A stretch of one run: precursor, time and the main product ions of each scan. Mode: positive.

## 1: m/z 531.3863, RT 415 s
mz: [82.9434, 83.0855, 159.0893, 162.0704, 184.9624, 219.1038, 226.9527, 233.1730, 246.1366, 246.9107, 266.1819, 315.1928, 327.2057, 327.2284, 369.1125, 528.3180, 529.3408, 529.3699, 531.3904]
intensity: [7, 7, 5, 5, 5, 7, 7, 4, 8, 6, 8, 6, 7, 7, 8, 6, 4, 4, 100]

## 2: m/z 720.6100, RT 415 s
mz: [81.0658, 124.9948, 162.9964, 184.0726, 186.0656, 284.1924, 300.0384, 313.2723, 396.2762, 447.0060, 458.3584, 470.8965, 483.2509, 516.8933, 567.1268, 638.2056, 655.9244, 681.1851, 718.5555]
intensity: [10, 9, 6, 100, 9, 7, 5, 8, 5, 6, 8, 8, 7, 9, 5, 5, 10, 6, 6]

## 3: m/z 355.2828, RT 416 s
mz: [75.0256, 77.0042, 78.0041, 99.0616, 107.0541, 113.0786, 117.0714, 119.0843, 120.0501, 123.0883, 129.0689, 131.0899, 147.0785, 169.0302, 175.1134, 292.0519, 295.2837, 313.2909, 314.2926, 331.3033, 332.3030, 355.2805]
intensity: [5, 7, 11, 18, 5, 9, 13, 5, 5, 6, 6, 24, 8, 6, 5, 8, 11, 20, 10, 56, 10, 100]

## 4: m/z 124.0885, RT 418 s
mz: [83.0592, 99.9467, 105.0436, 122.0230, 124.0854]
intensity: [4, 4, 4, 4, 100]

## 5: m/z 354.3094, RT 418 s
mz: [77.0036, 83.0819, 94.9838, 95.0154, 99.0271, 99.0631, 100.0755, 101.0321, 107.0524, 111.0600, 131.0884, 141.1104, 147.0821, 154.1697, 177.1100, 282.2763, 295.2865, 297.1889, 313.2907, 331.3014, 332.3002, 335.2785]
intensity: [29, 28, 10, 17, 15, 11, 17, 11, 18, 10, 21, 10, 21, 11, 11, 20, 20, 10, 29, 100, 23, 15]

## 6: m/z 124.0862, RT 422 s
mz: [95.0568, 124.0859]
intensity: [5, 100]

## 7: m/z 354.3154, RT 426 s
mz: [77.0041, 95.0877, 99.0472, 111.0612, 113.0822, 116.0606, 117.0707, 147.0836, 153.0837, 161.1005, 175.1105, 207.2060, 244.1505, 292.9394, 313.2943, 326.9066, 331.3019, 332.1053, 332.3082, 333.3089, 350.3179, 354.3201]
intensity: [5, 4, 5, 5, 7, 5, 12, 5, 7, 5, 4, 5, 6, 5, 10, 5, 100, 5, 21, 4, 5, 30]

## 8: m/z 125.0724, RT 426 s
mz: [83.0627, 84.0617, 123.0854, 125.0707]
intensity: [34, 16, 15, 100]

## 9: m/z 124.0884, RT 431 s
mz: [84.0410, 124.0860]
intensity: [6, 100]

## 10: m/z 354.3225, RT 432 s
mz: [93.0377, 95.0151, 97.0463, 97.1032, 99.0637, 114.0908, 115.0608, 117.0699, 125.1287, 131.0500, 161.0961, 295.2848, 310.3114, 313.2954, 314.2966, 321.3143, 322.3572, 331.3035, 332.3029, 338.3398, 339.3521, 354.3182]
intensity: [5, 6, 7, 10, 5, 5, 5, 7, 7, 6, 6, 9, 6, 11, 11, 8, 6, 50, 26, 100, 9, 37]

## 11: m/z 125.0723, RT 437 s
mz: [84.0438, 85.0568, 107.0602, 123.0815, 125.0753]
intensity: [21, 21, 17, 24, 100]

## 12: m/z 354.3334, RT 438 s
mz: [75.0246, 89.0379, 95.0178, 97.0423, 99.0604, 116.0614, 117.0726, 131.0886, 135.0828, 147.0851, 149.0996, 153.0990, 184.0682, 230.1430, 295.2793, 313.2875, 314.0788, 331.3026, 332.3084, 332.6786, 338.3539, 349.3110]
intensity: [15, 12, 10, 6, 6, 6, 15, 10, 8, 10, 9, 7, 6, 9, 6, 47, 6, 100, 15, 6, 8, 7]

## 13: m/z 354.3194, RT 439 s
mz: [77.0044, 79.0219, 83.0825, 95.0169, 97.0990, 107.0488, 111.1198, 113.0773, 114.0824, 117.0697, 135.1130, 147.0815, 148.0873, 149.0979, 205.1006, 261.2217, 313.2874, 314.2949, 331.3004, 332.3091, 333.3073, 354.3171]
intensity: [20, 9, 7, 18, 15, 6, 12, 7, 9, 16, 12, 10, 7, 6, 6, 7, 16, 12, 100, 23, 7, 79]

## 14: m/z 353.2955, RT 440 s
mz: [75.0232, 77.0038, 97.1018, 99.0620, 101.0422, 114.0922, 117.0774, 129.0711, 131.0879, 135.0828, 165.0938, 227.1867, 234.1945, 295.2878, 301.2542, 308.2552, 311.2781, 313.2979, 314.3898, 331.3007, 332.2900, 349.3190]
intensity: [5, 10, 7, 15, 13, 6, 12, 11, 13, 9, 7, 6, 7, 8, 8, 8, 7, 45, 6, 100, 18, 15]

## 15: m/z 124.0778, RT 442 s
mz: [83.0593, 84.0517, 107.0564]
intensity: [70, 100, 65]

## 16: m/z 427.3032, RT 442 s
mz: [90.9728, 184.8908, 213.0499, 334.7689, 354.3314, 413.2717, 427.3018]
intensity: [10, 5, 7, 5, 8, 12, 100]

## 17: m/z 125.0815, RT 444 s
mz: [106.0648, 125.0815]
intensity: [21, 100]

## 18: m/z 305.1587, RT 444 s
mz: [169.0294, 219.8701, 264.8018, 303.2259, 303.2696, 305.1550]
intensity: [10, 5, 9, 10, 11, 100]

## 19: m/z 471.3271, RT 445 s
mz: [173.1010, 253.0912, 303.0850, 357.1377, 387.2685, 456.1754, 469.2333, 471.3319]
intensity: [10, 8, 9, 8, 8, 6, 5, 100]

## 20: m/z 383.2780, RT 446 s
mz: [124.9995, 165.0471, 187.1177, 227.1011, 234.1446, 239.2004, 241.9694, 246.1696, 289.1624, 312.2762, 338.3372, 341.1898, 381.3260, 383.2737]
intensity: [9, 7, 9, 9, 6, 8, 7, 10, 8, 5, 7, 6, 5, 100]

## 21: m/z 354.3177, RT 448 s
mz: [77.0042, 95.0151, 97.1001, 117.0774, 127.0932, 131.0886, 145.1026, 147.0835, 152.0069, 195.2096, 278.0208, 295.2666, 296.2999, 305.0762, 310.3070, 313.2947, 329.8677, 331.3051, 332.3068, 338.2305, 349.3141, 354.3195]
intensity: [11, 11, 6, 8, 5, 14, 5, 5, 5, 5, 6, 5, 8, 6, 5, 16, 5, 100, 19, 5, 8, 59]

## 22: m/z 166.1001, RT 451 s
mz: [83.0608, 121.0658, 124.0848, 124.1092, 142.9719, 166.0975]
intensity: [12, 8, 82, 12, 10, 100]

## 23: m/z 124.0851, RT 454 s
mz: [123.0886, 123.9807, 124.0374, 124.0860]
intensity: [3, 2, 11, 100]

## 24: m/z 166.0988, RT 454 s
mz: [107.0586, 120.0822, 121.0654, 124.0865, 125.0727, 166.0962]
intensity: [7, 6, 8, 63, 23, 100]

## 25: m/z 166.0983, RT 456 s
mz: [85.0379, 108.0630, 121.0642, 124.0847, 125.0752, 127.0767, 166.0985]
intensity: [9, 6, 4, 50, 17, 7, 100]

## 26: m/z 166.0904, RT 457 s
mz: [83.0604, 124.0860, 125.0658]
intensity: [7, 100, 7]

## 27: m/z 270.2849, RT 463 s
mz: [128.1048, 187.0547, 253.1219, 254.1501]
intensity: [59, 100, 68, 70]

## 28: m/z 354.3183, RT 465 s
mz: [75.0245, 89.0400, 93.0369, 100.1178, 101.0577, 113.0759, 117.0744, 131.0836, 139.1428, 145.1043, 147.0878, 253.2980, 267.7332, 295.2800, 312.0125, 313.2971, 314.3095, 331.3030, 332.3164, 333.3028, 349.3165, 354.3217]
intensity: [6, 5, 6, 5, 5, 9, 8, 11, 6, 7, 16, 5, 6, 10, 5, 11, 11, 100, 15, 8, 6, 39]

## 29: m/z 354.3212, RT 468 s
mz: [75.0248, 99.0616, 99.1246, 113.0785, 117.0724, 131.0908, 163.0412, 165.0910, 167.1423, 186.1291, 220.8833, 233.2287, 265.2170, 295.2805, 296.2770, 313.2907, 314.2877, 331.3007, 332.3107, 338.3615, 349.3111, 354.3180]
intensity: [10, 6, 11, 7, 6, 7, 7, 5, 6, 5, 7, 5, 5, 9, 5, 31, 8, 100, 20, 5, 9, 59]

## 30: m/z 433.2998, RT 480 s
mz: [85.1002, 98.9824, 103.0474, 147.0635, 148.0741, 165.0979, 165.9839, 180.0435, 184.8865, 190.8963, 204.0447, 213.0090, 247.0122, 281.1127, 410.2793, 433.2977]
intensity: [9, 100, 7, 8, 9, 7, 8, 8, 10, 9, 6, 17, 5, 15, 7, 9]

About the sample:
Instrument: maXis
Study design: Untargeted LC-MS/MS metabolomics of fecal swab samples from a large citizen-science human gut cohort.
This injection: run type: blank
Title: AmericanGut3K dataset
MassIVE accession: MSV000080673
